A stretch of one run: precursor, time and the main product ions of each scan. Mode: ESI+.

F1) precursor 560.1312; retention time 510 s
m/z (Th),RelativeIntensity
560.1317,100
357.0613,30
301.0674,22
223.0560,12
226.0372,12
229.0305,11
225.0397,10
271.9875,9
376.0746,9
209.0313,9
269.9785,8
194.9742,8
203.0639,8
184.0729,8
285.0524,8
304.0597,8
286.9995,7
291.1570,7
557.3930,7
227.0250,7
363.0305,7
281.0471,7
371.3187,6
289.3617,6
185.1332,6
253.9214,6
366.1498,6
374.0978,6

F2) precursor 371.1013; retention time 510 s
m/z (Th),RelativeIntensity
285.0100,100
266.9985,42
299.0610,32
268.9778,30
286.0122,23
300.0601,14
303.0352,12
303.0177,11
270.9771,11
281.0535,11
283.0311,11
269.9764,9
267.9950,9
304.0271,7
225.0466,7
287.0075,7
266.0199,6
226.0458,5
355.0724,5
258.9811,4

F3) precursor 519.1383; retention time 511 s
m/z (Th),RelativeIntensity
299.0609,100
344.9706,41
281.0504,28
239.0992,21
300.0600,18
301.0606,17
221.0899,12
283.0297,11
400.0307,11
343.0021,10
227.0312,10
260.0731,10
327.9589,10
517.3376,9
284.0266,9
459.3185,8
346.9743,8
415.0396,8
279.1646,8
345.9835,8
194.1271,8
225.0425,8
431.2802,7
417.0381,7
500.6706,7
301.1385,7
359.0236,7
241.1011,7

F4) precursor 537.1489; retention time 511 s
m/z (Th),RelativeIntensity
355.0695,100
299.0627,74
285.0101,72
223.0634,40
225.0438,37
356.0695,27
266.9992,26
300.0603,21
303.0194,20
357.0632,19
281.0497,17
286.0116,17
268.9782,14
224.0637,11
207.0336,11
373.0819,10
226.0446,10
287.0081,9
359.0299,9
304.0215,8
227.0327,7
301.0618,7
265.0217,5
297.0802,5
282.0524,4
267.9982,4

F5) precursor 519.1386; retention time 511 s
m/z (Th),RelativeIntensity
299.0579,100
281.0506,59
344.9789,33
282.0520,20
345.9813,16
221.0825,13
239.0964,13
283.0414,13
301.0625,13
463.2708,12
359.0337,12
346.9725,11
412.2451,10
399.0174,9
326.9654,9
324.9868,9
227.0319,9
517.3262,8
503.5141,8
300.0598,8
362.9787,8
417.0228,8
229.0234,8
186.9257,8
347.9680,8
226.0346,7
255.0236,7
416.0201,6

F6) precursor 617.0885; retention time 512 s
m/z (Th),RelativeIntensity
559.1304,100
560.1334,30
561.1231,23
173.0562,12
561.1733,11
330.2137,10
337.2726,9
431.0974,9
504.3701,8
361.0201,8
542.3152,8
263.1804,7
462.6914,7
425.7166,7
344.8173,7
301.0649,6
562.1471,6
334.2472,6
428.0620,5
495.3541,4
563.1567,4

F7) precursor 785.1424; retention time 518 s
m/z (Th),RelativeIntensity
184.0746,100
785.1443,97
185.0758,11
208.0023,10
299.0638,8
421.0066,7
225.0562,7
359.0318,6
341.0233,6
256.8249,6
598.5120,6
520.3566,6
451.2041,5
360.0258,5
456.2851,5
303.9662,5
355.0779,5
361.0276,5
504.3369,5
285.0141,5
419.8961,4
713.0615,4
183.1410,4
415.0266,4
481.2235,4

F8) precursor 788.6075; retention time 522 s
m/z (Th),RelativeIntensity
184.0744,100
786.5934,22
785.1476,20
786.1286,20
313.1820,13
521.3062,13
783.4252,12
210.9791,11
285.0071,11
591.5154,11
533.2797,10
601.5405,10
686.5095,10
314.1949,10
719.9919,9
292.2582,9
551.5031,9
250.1568,9
527.0378,9
184.1190,8
394.1042,8
647.5405,8
255.2046,8
478.3499,8
481.0019,8
217.1345,8
422.9598,7
620.7838,7

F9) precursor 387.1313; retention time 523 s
m/z (Th),RelativeIntensity
299.0603,100
281.0495,34
300.0620,15
225.0436,12
283.0262,10
284.0222,7
249.1074,6
267.0036,6
228.0239,6
265.0178,6
282.0459,6
301.0639,5
285.0022,4
229.0985,4

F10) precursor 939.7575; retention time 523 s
m/z (Th),RelativeIntensity
809.6333,100
939.7590,86
810.6207,38
783.5764,20
609.3593,18
601.4999,18
603.5413,17
811.6230,17
319.2213,17
712.3325,17
618.5086,16
326.2693,15
921.7733,15
240.0956,14
475.0064,14
325.0054,13
530.3419,13
922.7440,13
364.1652,13
326.0013,13
682.6600,13
175.1074,12
591.4443,12
683.6401,12
798.5409,12
360.8950,12
546.3861,12
577.2589,12

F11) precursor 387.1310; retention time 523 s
m/z (Th),RelativeIntensity
299.0615,100
281.0514,25
283.0258,22
300.0627,16
301.0587,13
265.0207,11
266.9988,10
384.3282,10
225.0383,8
227.0193,6
237.1185,4

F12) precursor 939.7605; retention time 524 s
m/z (Th),RelativeIntensity
809.6252,100
682.6383,44
810.6339,27
939.7584,24
809.6797,22
938.1566,18
837.6724,18
599.3800,17
921.7550,16
887.4270,15
811.6208,14
922.7556,14
295.2434,14
590.5225,12
604.5298,12
888.8492,11
629.6424,11
489.3175,11
429.3053,11
545.4042,11
657.4996,10
768.6268,10
883.5843,10
633.9600,10
557.0080,10
594.3857,9
617.5050,9
923.5518,9

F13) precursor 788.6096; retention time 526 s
m/z (Th),RelativeIntensity
184.0753,100
786.1473,79
785.1480,50
199.1180,7
185.0823,7
388.2587,7
593.2701,6
787.0748,6
610.7550,6
687.3660,6
343.2218,5
352.2810,5
599.5151,5
360.0422,5
447.4381,5
509.1017,5
326.2721,4
302.0806,4
314.9929,4
516.0883,4
218.1849,4
376.0793,4
400.9266,4
785.7949,4
772.5963,4
623.1636,4

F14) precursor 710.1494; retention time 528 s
m/z (Th),RelativeIntensity
710.1450,100
357.0643,10
229.0246,10
359.0588,9
355.0730,7
708.5548,7
358.0718,6
394.4029,5
362.0248,5
228.0364,5
269.9723,4
342.0208,4
349.1898,4
300.0615,4
356.0774,4
431.0953,4
693.1438,4
299.2821,4
224.0541,4
387.2749,4
374.0976,4
454.3664,4
223.0672,4
211.0103,4
301.0645,4
343.0193,4
340.2894,3
397.1053,3

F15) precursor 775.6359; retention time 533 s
m/z (Th),RelativeIntensity
184.0723,100
493.3800,24
440.8612,13
495.1712,13
213.9372,13
231.1311,12
494.3696,12
243.1281,12
178.0867,12
289.1428,12
773.4941,11
195.1352,11
618.4803,10
753.6220,10
589.5241,9
504.3350,9
604.5990,9
603.5309,9
650.4348,8
772.6264,8
773.6976,8
296.1521,8
735.4012,8
599.0979,8
376.9792,8
521.4216,8
607.3770,8
192.1046,7

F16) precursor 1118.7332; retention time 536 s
m/z (Th),RelativeIntensity
696.6485,100
697.6504,74
543.4088,16
804.5632,14
365.0138,13
740.1000,13
575.4905,12
1060.4016,12
770.6014,11
409.1733,11
782.5538,11
679.6573,10
699.6522,10
935.8628,10
816.4039,10
857.7614,10
699.4750,10
904.4969,10
837.5062,10
1115.0488,10
1113.8392,10
909.5176,10
1052.7402,10
806.5591,9
986.4189,9
377.8159,9
381.1272,9
760.5424,9

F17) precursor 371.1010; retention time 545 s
m/z (Th),RelativeIntensity
285.0085,100
299.0597,69
268.9764,57
266.9985,47
286.0116,41
303.0236,27
267.9987,18
300.0622,15
281.0495,14
283.0276,13
287.0050,12
304.0139,11
270.9779,10
326.2495,8
138.8769,8
281.0841,8
248.9809,8
313.0965,7
265.0093,7
269.9818,7
255.0440,7
243.2153,6
252.9479,6
201.9576,6
282.0515,5
305.0138,5
355.0518,5
229.0177,5

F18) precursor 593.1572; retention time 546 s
m/z (Th),RelativeIntensity
285.0085,100
355.0697,82
239.0953,62
299.0593,47
266.9983,46
281.0526,35
303.0203,25
356.0728,24
221.0829,24
344.9916,23
402.9846,20
286.0104,19
418.9920,17
357.0711,16
419.9899,15
268.9781,15
240.0937,13
358.0585,13
374.0871,13
373.0765,12
288.0094,12
300.0624,12
225.0408,11
304.0212,10
470.7671,10
401.9852,10
268.0022,9
303.1611,9

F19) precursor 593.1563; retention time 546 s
m/z (Th),RelativeIntensity
355.0684,100
285.0128,64
299.0595,60
286.0079,25
266.9998,19
221.0858,19
356.0717,17
301.0593,17
303.0277,17
418.9969,16
281.0516,16
239.1001,15
282.0566,15
285.0674,13
373.0684,12
448.3121,12
591.4105,12
402.9843,11
259.1451,10
267.9978,10
269.9803,9
357.0717,9
415.0314,9
300.0570,9
519.4344,9
327.9656,9
287.0069,9
240.0998,9

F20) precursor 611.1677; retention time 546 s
m/z (Th),RelativeIntensity
355.0711,100
285.0076,37
359.0258,30
356.0704,29
225.0429,29
299.0625,25
266.9981,17
223.0649,15
360.0291,15
357.0664,14
300.0670,12
226.0447,11
373.0814,11
268.9778,11
281.0516,11
303.0176,10
287.0068,10
341.0161,10
371.0988,10
374.0880,7
372.0973,7
207.0360,6
286.0097,6
239.0925,5
301.0636,5
224.0598,5
415.0371,5
227.0427,5

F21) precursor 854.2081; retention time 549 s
m/z (Th),RelativeIntensity
415.0367,100
359.0304,41
355.0664,41
360.0218,39
416.0420,28
223.0656,27
283.0213,24
575.4977,22
418.9933,21
301.0536,20
563.0737,19
371.1030,18
807.9924,18
357.0463,17
344.9727,16
474.9954,15
491.0539,15
429.0949,14
417.0381,14
281.0546,13
431.0891,13
489.0611,13
402.9804,12
356.0673,11
299.0619,11
852.4594,11
418.0326,11
433.0474,11

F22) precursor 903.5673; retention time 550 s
m/z (Th),RelativeIntensity
903.5678,100
901.5512,59
625.2637,56
607.2545,41
305.9847,34
626.2651,29
661.3149,24
290.1844,22
608.2645,21
523.4744,21
899.7524,21
328.2761,21
423.2960,20
624.2413,20
526.3705,19
618.5152,19
581.2650,19
575.2665,19
636.4621,18
451.0920,18
855.4835,17
886.5456,17
531.2376,17
901.6873,17
577.5095,17
606.2515,16
564.2262,16
245.1017,16

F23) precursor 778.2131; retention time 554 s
m/z (Th),RelativeIntensity
355.0676,100
299.0630,82
223.0635,69
184.0731,50
356.0652,36
359.0304,36
493.3861,35
357.0709,32
300.0598,30
429.0901,29
225.0432,27
224.0645,24
430.0920,24
341.0173,23
285.0110,21
281.0532,18
360.0280,16
431.0817,15
373.0793,14
301.0571,13
342.0168,10
604.5352,9
297.0765,8
494.3916,8
776.5057,8
503.1203,8
372.1130,8
239.0970,8

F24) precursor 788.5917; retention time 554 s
m/z (Th),RelativeIntensity
184.0737,100
786.1584,41
785.1658,29
185.0791,12
273.2148,6
603.5401,6
591.5132,5
308.2579,5
184.1152,5
786.2253,5
251.2476,5
505.3946,4
605.5373,4
367.1795,4

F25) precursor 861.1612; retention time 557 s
m/z (Th),RelativeIntensity
859.1664,100
861.1642,89
283.0192,9
358.0665,7
857.4464,6
359.0321,6
857.7436,5
745.4705,4
601.5356,4
360.3246,4

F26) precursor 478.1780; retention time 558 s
m/z (Th),RelativeIntensity
299.0594,100
225.0428,83
285.0123,36
223.0702,34
355.0623,33
301.0580,28
281.0546,20
283.0427,20
227.0415,17
300.0584,16
226.0449,16
286.0087,13
267.0026,12
239.1020,11
392.3179,11
279.1379,10
373.0812,9
356.0967,9
272.9780,8
240.0909,8
356.1761,8
209.0133,7
281.0852,7
423.2158,7
205.0706,7
282.0531,7
284.0479,6
416.3469,6

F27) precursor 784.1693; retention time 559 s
m/z (Th),RelativeIntensity
184.0738,100
784.1709,42
357.0694,12
299.0635,7
185.0755,7
356.0693,7
300.0649,6
361.0317,5
301.0538,5
431.0781,5
358.0750,4

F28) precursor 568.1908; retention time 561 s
m/z (Th),RelativeIntensity
299.0604,100
355.0715,90
237.0786,84
300.0623,57
285.0098,53
225.0444,46
238.0797,37
223.0666,33
301.0560,23
356.0699,23
281.0550,21
359.0291,21
268.9921,20
344.9785,20
415.0497,20
310.3150,19
239.0789,17
297.0912,17
299.3104,17
287.0104,14
282.0560,14
326.9693,13
311.0975,12
357.0788,11
374.0824,11
224.0594,11
283.0271,10
265.0195,10

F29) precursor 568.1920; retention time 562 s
m/z (Th),RelativeIntensity
237.0786,100
299.0625,62
355.0682,57
300.0612,32
238.0809,28
225.0453,20
285.0126,20
223.0629,16
282.2820,16
301.0620,15
281.0543,15
224.0637,15
239.0764,14
311.3093,14
267.0003,13
303.0187,13
359.0292,12
287.0051,10
310.3086,10
356.0720,9
341.0147,8
226.0400,8
282.0486,8
207.0283,7
284.0535,6
268.9749,6
268.0007,6
311.0967,6

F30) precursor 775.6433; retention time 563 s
m/z (Th),RelativeIntensity
493.3846,100
494.3900,44
184.0729,41
355.0690,35
359.0204,18
185.0754,14
603.5275,13
604.5339,12
590.5190,11
589.5138,11
223.0617,10
225.0468,10
269.1672,10
494.1575,10
316.0291,9
602.4057,9
319.9665,9
644.5688,9
217.1188,9
281.0609,9
336.3358,9
616.6072,9
384.3728,8
571.4141,8
281.1097,8
715.6031,8
773.6118,8
423.7878,7

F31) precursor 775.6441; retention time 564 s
m/z (Th),RelativeIntensity
493.3959,100
184.0741,90
494.3891,77
603.5378,33
355.0713,29
223.0640,27
185.0780,23
477.3934,21
401.3418,20
775.6370,19
341.0144,19
591.5206,18
623.2645,18
265.2554,18
331.1897,17
261.2177,17
589.5228,17
772.6406,17
415.0330,16
773.6208,16
193.1331,16
340.2870,16
604.5361,15
734.6145,15
738.3954,14
355.2237,14
285.1930,13
367.2885,13

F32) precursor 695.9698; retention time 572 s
m/z (Th),RelativeIntensity
693.1158,100
694.1099,69
693.4972,39
693.4615,33
576.4924,33
304.1573,29
693.6096,28
233.1886,24
692.4765,23
598.5049,22
284.9653,22
575.5004,21
489.4713,21
600.5052,21
449.2220,19
692.6218,19
384.3795,19
221.2336,18
185.1574,18
533.2015,17
546.9279,17
505.4112,16
632.4076,16
287.2734,15
426.3857,15
356.9746,15
285.2531,15
506.5560,15

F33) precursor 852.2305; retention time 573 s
m/z (Th),RelativeIntensity
355.0722,100
808.0040,61
299.0611,39
373.0927,35
297.0871,33
281.0536,31
575.5046,26
356.0673,24
359.0306,24
225.0450,22
173.1367,19
357.0695,18
478.1599,15
373.7800,15
658.3912,15
199.1588,14
227.0360,14
431.0803,14
747.3749,14
217.0840,13
285.0056,13
370.1967,13
288.0356,13
296.1979,13
223.0609,13
282.0491,13
445.1007,13
189.0895,12

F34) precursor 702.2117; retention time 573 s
m/z (Th),RelativeIntensity
355.0699,100
359.0278,60
299.0610,46
225.0428,34
356.0692,34
285.0094,32
223.0631,20
341.0195,18
357.0667,17
429.0858,16
300.0631,16
281.0494,14
371.0946,10
361.0226,10
266.9991,9
373.0896,9
301.0586,9
297.0838,8
360.0278,8
268.9804,7
303.0232,7
286.0123,7
342.0247,7
343.0139,7
227.0237,6
430.0921,6
372.1025,4

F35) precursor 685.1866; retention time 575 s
m/z (Th),RelativeIntensity
359.0277,100
355.0700,89
341.0183,39
299.0620,35
356.0700,32
225.0434,27
285.0098,27
360.0307,25
429.0883,24
223.0631,22
239.0951,15
361.0266,14
371.1005,14
357.0661,13
342.0157,12
266.9962,11
300.0654,10
281.0514,10
286.0115,9
373.0784,9
343.0157,8
430.0838,8
268.9803,8
303.0172,8
221.0872,7
227.0225,6
362.0265,5
226.0453,5

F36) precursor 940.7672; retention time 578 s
m/z (Th),RelativeIntensity
809.6309,100
810.6265,60
940.7684,38
811.6418,27
921.7540,22
625.5291,9
812.6379,8
601.5098,7
604.5530,7
617.5029,7
922.7363,7
655.4526,7
515.2944,7
599.4161,7
793.3456,7
662.2574,6
699.4917,6
235.0806,6
361.2784,6
527.3717,6
442.3373,6
930.8914,5
615.4625,5
919.7498,5
922.7811,5
245.1874,5
327.2410,5
389.1669,5

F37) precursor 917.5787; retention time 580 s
m/z (Th),RelativeIntensity
551.2650,100
639.2810,62
917.5767,58
552.2696,55
640.2870,32
553.2474,28
554.2516,22
641.2629,19
830.5644,18
831.5881,7
607.2504,7
579.2653,7
885.5529,7
832.5831,6
638.2864,5
642.2581,5
914.7549,5
471.2382,5
643.2753,4

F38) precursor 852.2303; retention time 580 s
m/z (Th),RelativeIntensity
355.0708,100
429.0868,72
359.0294,48
299.0604,44
356.0704,43
281.0507,35
223.0635,31
357.0696,25
301.0584,20
300.0611,18
371.0993,18
285.0095,16
431.0958,14
430.0875,13
575.5054,13
808.0018,13
225.0468,12
341.0198,11
360.0258,10
361.0324,9
343.0156,9
297.0784,8
373.0911,8
283.0502,8
226.0503,8
448.1164,7
849.6500,6
224.0553,6

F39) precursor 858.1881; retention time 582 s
m/z (Th),RelativeIntensity
858.1873,100
299.0609,23
301.0651,20
358.0614,17
431.0877,16
355.0681,14
300.0700,13
225.0457,12
357.0695,11
359.0708,10
283.0437,8
599.5014,7
303.0657,7
343.0185,7
356.0828,6
854.6294,6
287.0360,6
360.0224,6
686.6149,6
343.0370,5
189.1671,5
432.0886,5
300.1035,5
856.2028,5
617.3369,5
228.0236,5
224.0690,5
262.2476,5

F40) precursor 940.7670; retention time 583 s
m/z (Th),RelativeIntensity
809.6280,100
810.6330,54
940.7670,41
937.1847,20
921.7508,17
922.7508,16
603.5171,14
811.6300,10
605.5412,9
936.1857,9
661.2551,8
797.6707,7
602.5270,7
599.3883,7
812.6301,7
767.6136,7
639.4922,6
937.6125,6
529.3041,6
797.6133,6
627.4785,6
319.2306,6
245.1922,6
938.1793,6
661.2994,5
618.3896,5
293.1647,5
669.9589,5

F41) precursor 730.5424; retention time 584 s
m/z (Th),RelativeIntensity
589.5175,100
588.5001,45
590.5200,45
727.9765,35
727.4938,35
587.5056,32
184.0772,31
276.2704,28
591.5782,21
728.4861,20
442.2272,18
711.5313,17
251.1751,17
218.1123,16
301.1842,15
575.5019,15
727.1556,15
686.5744,14
432.3074,14
473.2308,14
574.3278,14
266.2625,14
287.1621,13
563.4954,13
218.2153,12
524.1667,12
691.5555,12
616.4368,12

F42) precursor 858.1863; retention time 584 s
m/z (Th),RelativeIntensity
858.1883,100
357.0671,32
355.0690,24
356.0703,21
431.0916,16
301.0605,15
358.0690,12
359.0636,8
361.0263,7
299.0594,7
225.0475,7
300.0615,7
360.0270,6
373.0898,6
223.0673,6
226.0400,6
343.0139,5
286.0084,4
599.5120,4
375.0742,4
227.0203,4
505.1122,4
227.0390,3
575.4910,3
282.0522,3
285.0036,3
297.0759,3
417.0323,3

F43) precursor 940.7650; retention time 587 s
m/z (Th),RelativeIntensity
809.6222,100
810.6295,37
940.7617,20
811.6213,20
921.7496,15
661.2562,10
604.5515,9
599.3940,8
851.6516,7
665.6255,6
655.4567,6
937.1945,6
586.3643,6
527.3676,6
603.5655,6
217.0992,6
602.5097,6
656.4734,6
375.2072,5
539.2417,5
639.4915,5
573.2421,5
355.0694,5
473.3562,5
761.6716,5
923.7625,5
475.0047,5
923.8078,5

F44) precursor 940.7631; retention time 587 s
m/z (Th),RelativeIntensity
809.6296,100
810.6378,49
811.6322,22
921.7328,17
922.7402,15
663.2465,14
661.2565,11
600.3847,7
783.6190,7
937.7343,6
319.2256,6
321.0899,6
599.3898,6
214.1852,6
467.3526,6
639.5068,6
917.3347,5
658.4982,5
355.0759,5
509.4649,5
809.7007,5
425.3513,5
531.3667,5
576.2311,5
723.5341,5
808.6344,5
617.5169,5
923.7093,4

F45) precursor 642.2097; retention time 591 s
m/z (Th),RelativeIntensity
355.0714,100
237.0795,73
299.0609,40
285.0089,40
359.0280,31
356.0697,30
223.0639,21
357.0687,18
225.0421,15
281.0516,13
238.0793,12
286.0099,11
341.0191,10
300.0633,10
267.0007,9
239.0948,8
373.0820,7
360.0309,7
303.0189,6
311.0974,5
267.9987,5
268.9793,5
361.0259,5
344.9752,4
301.0617,4

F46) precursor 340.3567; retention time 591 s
m/z (Th),RelativeIntensity
340.3600,100
195.1238,13
276.0293,11
337.7345,8
257.2883,8
257.2634,7
320.1909,6
322.3217,6
230.2735,4

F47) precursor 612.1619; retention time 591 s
m/z (Th),RelativeIntensity
355.0682,100
299.0614,91
223.0655,59
225.0420,34
285.0070,33
356.0713,33
281.0512,30
373.0803,22
268.0026,16
227.0227,14
300.0640,14
266.9973,14
418.9997,13
239.0984,12
297.0789,10
282.0576,10
400.9829,7
301.0672,7
221.0877,6
419.9908,6
226.0431,6
224.0646,6
319.2533,6
287.0054,6
609.3715,5
594.2660,5
185.1371,5
210.0345,5

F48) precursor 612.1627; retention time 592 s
m/z (Th),RelativeIntensity
355.0705,100
299.0623,96
225.0420,63
223.0629,49
281.0529,44
356.0708,37
300.0619,33
224.0650,28
301.0525,18
227.0333,15
226.0403,15
282.0496,13
285.0118,12
239.0961,11
302.0557,11
400.9832,10
419.9865,9
373.0896,9
357.0693,9
303.0186,8
221.0856,8
226.0732,8
297.0749,7
286.0214,7
360.0320,7
359.0217,6
245.1104,6
266.9946,6

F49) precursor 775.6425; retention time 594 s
m/z (Th),RelativeIntensity
493.3878,100
494.3919,23
355.0721,19
603.5195,16
184.0684,12
495.3832,12
185.0714,11
479.3685,10
449.3798,10
515.3613,10
604.5342,9
299.0614,9
743.5951,9
373.3531,9
176.1203,9
342.3013,9
418.1403,8
371.0949,8
733.6504,8
247.2386,8
397.3156,8
590.5010,8
379.2739,8
460.9584,8
533.3386,7
300.2061,7
603.5609,7
459.3394,7

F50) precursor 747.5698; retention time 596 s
m/z (Th),RelativeIntensity
747.5705,100
745.5541,27
745.5974,23
633.4368,22
635.4454,14
606.5624,13
184.0726,13
382.1696,11
253.0839,11
631.5024,11
438.3519,10
468.2340,10
376.2899,9
198.0828,9
282.0897,9
417.0511,9
729.6432,9
343.2076,9
357.0569,9
550.5026,8
605.5393,8
468.3730,8
649.6593,8
745.7313,8
241.1961,8
346.2947,8
261.1292,8
603.5509,8

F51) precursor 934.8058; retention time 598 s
m/z (Th),RelativeIntensity
603.5300,100
566.2496,90
601.5201,87
932.2070,84
933.1981,77
654.2653,76
565.2426,63
567.2597,58
653.2651,54
931.2015,51
931.5508,42
339.2869,40
617.5148,30
604.5412,29
639.2838,27
809.6160,26
655.2856,26
573.2455,25
932.6917,25
593.2407,24
568.2585,22
932.5558,21
871.7892,20
618.5176,19
358.0640,18
656.2701,18
263.2455,17
267.2624,16

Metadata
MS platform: maXis
Study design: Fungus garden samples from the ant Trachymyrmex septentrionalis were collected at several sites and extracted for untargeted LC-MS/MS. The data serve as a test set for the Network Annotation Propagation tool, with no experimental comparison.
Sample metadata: method: C18 reversed phase, ESI, maXis Q-TOF; run type: blank
Project: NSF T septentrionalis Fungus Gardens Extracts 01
